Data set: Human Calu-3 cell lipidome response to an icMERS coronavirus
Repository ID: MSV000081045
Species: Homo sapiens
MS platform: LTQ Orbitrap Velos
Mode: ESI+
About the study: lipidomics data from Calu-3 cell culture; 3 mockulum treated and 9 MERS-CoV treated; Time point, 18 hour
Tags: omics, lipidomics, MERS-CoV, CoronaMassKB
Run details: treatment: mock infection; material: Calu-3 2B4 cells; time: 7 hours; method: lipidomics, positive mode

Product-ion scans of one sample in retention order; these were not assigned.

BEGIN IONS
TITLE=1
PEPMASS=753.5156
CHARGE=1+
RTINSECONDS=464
376.245 61
377.252 100
378.252 56
END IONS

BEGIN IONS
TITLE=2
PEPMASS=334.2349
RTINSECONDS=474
250.059 99
251.099 7
306.231 12
316.189 12
317.272 6
334.232 100
END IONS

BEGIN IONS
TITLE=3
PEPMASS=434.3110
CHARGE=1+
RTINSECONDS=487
188.848 3
225.073 3
239.758 3
247.726 3
266.308 3
376.260 100
383.437 4
434.313 40
END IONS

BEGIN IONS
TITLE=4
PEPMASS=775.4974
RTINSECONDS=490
398.241 61
399.244 100
400.247 60
END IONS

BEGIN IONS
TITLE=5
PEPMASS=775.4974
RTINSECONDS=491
398.314 57
399.301 100
400.294 62
END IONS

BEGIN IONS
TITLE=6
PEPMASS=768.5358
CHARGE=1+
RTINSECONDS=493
361.256 8
376.303 92
377.440 5
393.377 100
432.373 4
447.271 3
465.365 7
484.961 5
532.433 8
591.499 3
627.634 7
631.828 9
670.808 20
680.281 4
708.932 7
711.090 4
750.190 15
751.628 85
768.543 5
END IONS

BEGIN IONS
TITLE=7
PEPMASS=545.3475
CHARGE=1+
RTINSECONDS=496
168.027 7
170.037 79
229.161 4
239.234 5
265.311 5
269.236 4
356.965 6
360.327 6
363.276 6
376.287 100
377.328 30
397.462 4
412.454 5
413.353 8
424.184 4
425.116 8
427.111 5
433.451 11
447.467 4
460.246 5
470.238 9
471.413 6
485.338 32
487.499 8
488.335 10
489.170 7
496.369 5
501.122 9
502.256 7
509.156 8
510.393 8
512.692 5
526.905 17
527.558 27
528.555 33
533.674 6
END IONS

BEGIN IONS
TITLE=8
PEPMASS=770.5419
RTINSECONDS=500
363.240 14
376.260 6
393.359 13
394.086 9
394.697 7
398.370 11
408.192 6
418.177 7
430.989 7
485.513 13
486.209 4
500.369 4
507.236 6
531.253 18
555.585 4
585.809 11
589.255 5
620.522 6
666.853 5
673.264 14
675.349 4
681.430 6
684.007 7
686.425 10
694.858 8
711.185 5
712.802 7
718.945 6
725.170 6
726.137 14
727.376 9
733.106 8
735.125 9
752.508 7
753.419 19
770.541 100
END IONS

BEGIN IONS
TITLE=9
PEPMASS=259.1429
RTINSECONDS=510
133.099 5
135.024 4
137.029 16
145.111 4
147.058 5
149.005 16
159.072 7
161.102 13
171.186 10
173.096 11
175.105 16
185.177 9
187.140 4
189.181 8
199.121 9
201.043 13
203.069 37
213.053 5
215.065 22
216.075 5
217.033 100
218.036 3
231.205 19
241.124 88
242.133 5
END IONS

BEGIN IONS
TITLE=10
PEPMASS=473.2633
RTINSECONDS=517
195.229 10
212.194 9
239.256 5
255.214 9
267.133 11
279.180 10
295.297 8
313.351 9
330.174 5
334.288 6
341.348 19
355.083 17
371.183 17
374.359 100
379.295 6
383.182 7
385.344 10
389.178 10
409.493 7
411.333 7
413.365 31
414.191 19
415.306 18
417.367 58
425.275 5
427.459 9
428.859 9
432.167 5
437.726 19
438.509 7
441.446 9
455.456 83
456.401 60
458.558 6
464.446 8
465.074 7
END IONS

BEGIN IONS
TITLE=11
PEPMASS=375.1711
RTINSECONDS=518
209.075 5
263.044 4
292.203 4
293.167 52
302.185 28
319.110 100
358.262 38
END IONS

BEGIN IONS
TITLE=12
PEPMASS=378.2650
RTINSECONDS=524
276.047 4
277.173 5
293.123 8
294.249 36
295.241 39
303.222 18
304.178 13
305.332 4
318.221 9
319.274 5
320.218 5
321.225 6
322.214 5
333.233 12
333.970 4
342.363 9
343.308 9
348.132 4
350.355 4
358.350 7
359.349 18
360.341 100
361.309 9
END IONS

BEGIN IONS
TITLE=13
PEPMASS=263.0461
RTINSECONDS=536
113.091 9
123.108 6
134.959 6
137.113 3
140.999 100
149.098 7
163.146 9
165.091 7
167.144 4
175.094 6
177.131 6
179.104 3
187.129 3
191.188 4
193.147 4
203.137 6
205.127 7
207.160 11
217.067 25
221.139 6
227.200 4
235.163 8
244.100 6
245.153 90
END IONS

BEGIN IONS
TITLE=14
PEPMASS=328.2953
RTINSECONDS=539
97.918 9
98.984 17
105.033 32
106.036 11
123.116 10
149.061 19
150.062 17
159.909 8
179.104 43
180.109 27
205.086 60
206.089 100
240.166 16
310.152 45
310.277 12
END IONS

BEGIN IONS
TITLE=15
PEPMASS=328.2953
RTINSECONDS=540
149.111 8
150.057 9
165.104 4
175.151 4
179.074 6
180.028 7
186.236 4
189.158 4
197.201 4
205.049 34
206.035 39
207.177 5
209.141 6
230.192 6
239.228 6
240.156 21
251.072 15
252.040 4
253.063 33
254.148 4
255.316 7
256.239 9
259.097 3
268.158 9
269.104 7
270.168 10
273.022 5
274.204 4
283.336 9
287.234 6
292.179 8
293.179 13
310.234 100
311.176 72
312.154 4
319.795 3
END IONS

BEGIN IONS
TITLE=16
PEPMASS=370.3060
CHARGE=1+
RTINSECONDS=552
116.968 19
195.036 100
220.132 5
268.950 6
310.997 6
329.007 4
334.235 34
END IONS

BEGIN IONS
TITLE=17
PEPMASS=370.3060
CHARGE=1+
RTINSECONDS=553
172.203 7
195.049 23
197.184 4
205.138 5
209.162 9
210.915 6
213.171 5
219.184 4
221.074 5
253.212 8
265.278 4
269.096 8
270.267 6
281.800 10
284.966 5
294.169 7
295.055 9
307.378 7
310.298 17
311.175 14
312.284 6
312.926 8
314.371 6
316.380 9
324.276 4
325.256 4
326.300 6
327.903 6
329.098 100
334.297 58
335.324 14
338.269 7
343.214 6
352.273 48
353.211 74
370.309 23
END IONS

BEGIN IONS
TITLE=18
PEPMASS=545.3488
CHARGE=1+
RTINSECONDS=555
123.053 5
181.148 5
223.182 8
237.153 6
239.145 10
255.077 8
271.272 5
297.226 9
301.260 5
363.448 7
371.271 10
372.430 6
390.357 18
402.161 10
404.462 6
413.339 22
428.083 5
429.408 6
439.379 6
446.187 15
447.500 5
456.294 7
457.446 5
460.129 8
469.415 28
471.477 32
485.336 100
486.016 7
487.352 36
489.283 5
500.268 9
509.463 7
511.409 11
513.409 9
527.518 28
528.348 27
END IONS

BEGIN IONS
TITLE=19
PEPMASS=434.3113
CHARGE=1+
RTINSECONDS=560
98.984 30
121.140 10
134.026 12
147.117 26
207.926 12
244.997 64
246.003 22
249.159 14
253.146 11
321.030 23
333.181 14
350.244 36
376.259 100
377.091 35
378.093 21
392.194 11
402.771 14
416.293 25
423.374 13
END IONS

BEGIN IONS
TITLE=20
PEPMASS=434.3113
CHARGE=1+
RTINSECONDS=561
165.015 5
216.188 4
225.283 4
240.259 4
249.924 6
276.064 7
277.145 6
279.098 12
280.229 5
281.194 5
318.392 5
320.085 8
321.050 31
322.044 9
322.970 37
324.910 13
333.223 8
334.290 6
336.129 8
346.236 10
350.293 5
372.080 7
374.264 19
375.180 13
376.273 53
377.151 15
378.198 43
379.141 8
389.234 21
390.155 9
392.121 8
399.365 11
408.885 4
416.316 100
417.279 36
425.477 14
END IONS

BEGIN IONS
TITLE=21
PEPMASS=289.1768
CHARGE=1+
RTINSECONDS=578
88.078 8
106.140 28
135.019 3
145.158 12
147.093 4
149.097 13
163.074 5
165.196 3
167.195 5
171.138 3
173.095 4
175.203 4
187.219 4
201.179 5
205.164 4
219.237 6
227.254 12
229.191 8
231.195 4
233.260 5
243.166 12
247.198 6
253.281 11
261.249 14
271.230 100
272.216 6
END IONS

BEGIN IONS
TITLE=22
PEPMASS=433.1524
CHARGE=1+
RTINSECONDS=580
159.068 4
215.052 10
222.983 9
244.942 18
279.060 31
320.996 40
335.167 14
376.232 5
377.103 100
378.090 3
388.208 5
415.364 5
END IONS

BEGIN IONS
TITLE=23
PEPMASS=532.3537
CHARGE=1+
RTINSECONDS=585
128.107 3
140.143 3
319.109 16
375.172 100
393.320 4
431.234 26
END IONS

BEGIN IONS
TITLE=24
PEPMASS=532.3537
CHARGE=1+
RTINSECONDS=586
420.382 6
431.231 27
487.337 100
514.470 4
515.381 3
END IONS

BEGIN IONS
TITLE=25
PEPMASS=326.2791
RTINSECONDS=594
91.054 5
100.063 4
105.033 16
106.850 5
107.026 5
111.942 5
115.958 5
117.975 5
153.070 10
164.921 6
169.025 4
171.044 26
210.145 5
218.031 5
224.980 11
233.037 21
241.071 5
249.091 100
251.047 10
263.734 5
266.004 13
266.989 32
281.096 7
308.263 8
308.294 11
END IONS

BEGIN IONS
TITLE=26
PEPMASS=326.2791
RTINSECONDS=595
105.033 15
111.017 3
149.117 12
163.022 5
166.901 8
175.066 5
183.074 7
205.113 15
206.076 14
207.042 4
231.051 3
235.137 4
245.094 4
249.072 77
250.995 20
252.268 4
254.281 4
262.137 4
263.208 6
265.195 4
266.030 13
267.167 10
269.012 3
270.197 3
280.111 4
281.345 4
282.137 6
284.107 6
285.179 3
290.271 9
291.267 5
294.159 9
295.277 5
308.236 100
309.209 38
317.162 3
END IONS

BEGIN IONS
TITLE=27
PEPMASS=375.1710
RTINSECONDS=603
263.047 26
319.110 100
375.173 91
END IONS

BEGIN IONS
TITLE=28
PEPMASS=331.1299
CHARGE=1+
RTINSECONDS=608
83.089 10
101.077 3
174.953 65
180.975 6
227.062 8
231.034 37
247.234 3
253.018 4
270.232 5
271.140 5
275.041 100
313.119 12
END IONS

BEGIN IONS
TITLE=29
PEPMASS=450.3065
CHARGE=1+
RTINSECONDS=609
390.156 3
392.319 100
393.204 4
394.200 6
432.316 17
433.505 5
438.466 3
END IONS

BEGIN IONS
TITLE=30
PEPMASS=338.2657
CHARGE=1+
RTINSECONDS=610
108.954 6
150.014 4
153.082 4
184.159 7
188.839 4
198.247 3
216.196 3
240.245 6
242.936 4
261.323 5
264.237 7
274.225 5
278.291 10
279.229 5
280.267 7
292.332 18
293.116 9
294.237 5
294.993 5
296.774 3
302.271 17
303.354 16
307.027 4
307.828 5
310.241 5
320.251 100
321.218 63
329.338 4
336.313 7
END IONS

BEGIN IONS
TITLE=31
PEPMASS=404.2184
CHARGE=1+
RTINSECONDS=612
137.079 6
154.171 7
205.149 5
211.091 5
219.251 5
233.195 19
245.052 6
248.211 6
261.240 7
279.297 4
287.259 7
292.126 12
302.179 6
317.826 9
319.192 12
320.216 18
321.294 8
330.339 9
332.173 41
333.283 5
336.294 6
343.336 10
345.295 8
348.422 10
349.225 11
359.289 11
362.292 5
364.038 6
368.274 11
369.336 12
376.366 18
379.052 7
386.242 100
387.254 45
393.065 9
396.066 16
END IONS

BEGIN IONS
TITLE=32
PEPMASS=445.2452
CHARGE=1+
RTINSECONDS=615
255.159 4
277.107 6
289.096 3
341.131 6
363.070 4
385.118 5
387.218 5
389.289 4
409.263 4
427.245 19
429.061 100
434.036 4
436.871 4
END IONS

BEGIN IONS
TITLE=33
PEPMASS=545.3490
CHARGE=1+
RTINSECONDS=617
181.027 19
237.083 7
238.890 34
255.185 14
295.265 7
311.278 12
346.233 7
355.413 16
370.358 7
375.388 7
376.338 7
385.172 8
409.261 8
415.008 7
419.425 8
424.150 9
425.251 22
433.118 9
457.369 7
460.410 8
469.285 50
471.222 6
482.864 25
484.581 13
485.525 41
486.820 30
487.509 25
492.447 9
497.186 7
499.465 9
500.773 16
503.989 7
510.138 12
515.274 9
527.217 100
528.165 59
END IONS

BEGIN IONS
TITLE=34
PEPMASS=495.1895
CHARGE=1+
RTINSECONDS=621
369.284 19
439.183 100
477.197 8
478.344 4
END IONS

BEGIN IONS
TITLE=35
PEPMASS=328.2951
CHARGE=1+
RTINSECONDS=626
98.984 3
105.033 21
106.037 11
177.054 3
205.086 47
206.089 65
250.093 5
282.120 4
292.225 6
298.216 4
310.152 100
END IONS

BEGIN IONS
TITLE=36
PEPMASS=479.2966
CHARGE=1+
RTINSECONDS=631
195.017 5
235.125 6
251.053 4
279.214 6
280.191 4
293.308 4
301.018 6
307.189 3
323.322 5
349.098 4
350.240 4
351.155 5
377.189 4
380.319 7
392.272 100
393.064 5
393.894 3
395.077 6
402.377 7
403.319 6
405.337 7
419.101 24
419.924 4
421.329 38
422.129 10
423.126 26
424.928 4
434.341 27
437.517 7
443.282 11
444.222 5
447.334 8
450.992 6
460.564 11
461.284 65
462.311 34
END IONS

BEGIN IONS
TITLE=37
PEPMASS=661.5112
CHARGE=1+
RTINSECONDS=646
140.143 98
361.272 3
362.266 15
410.251 5
448.303 4
474.391 100
475.375 4
522.376 46
540.438 5
587.439 17
643.501 22
661.513 19
END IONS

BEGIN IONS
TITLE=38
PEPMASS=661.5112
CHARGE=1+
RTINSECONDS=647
474.458 19
522.442 100
523.087 4
549.452 7
587.499 5
643.553 65
END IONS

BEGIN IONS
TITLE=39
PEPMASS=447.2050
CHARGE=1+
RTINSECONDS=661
141.046 5
289.250 3
353.235 68
354.208 4
391.193 100
392.169 3
429.349 4
431.176 3
END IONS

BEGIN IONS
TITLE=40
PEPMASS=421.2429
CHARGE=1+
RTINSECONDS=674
319.190 100
337.238 17
361.364 3
375.212 8
376.311 87
403.273 12
404.343 4
END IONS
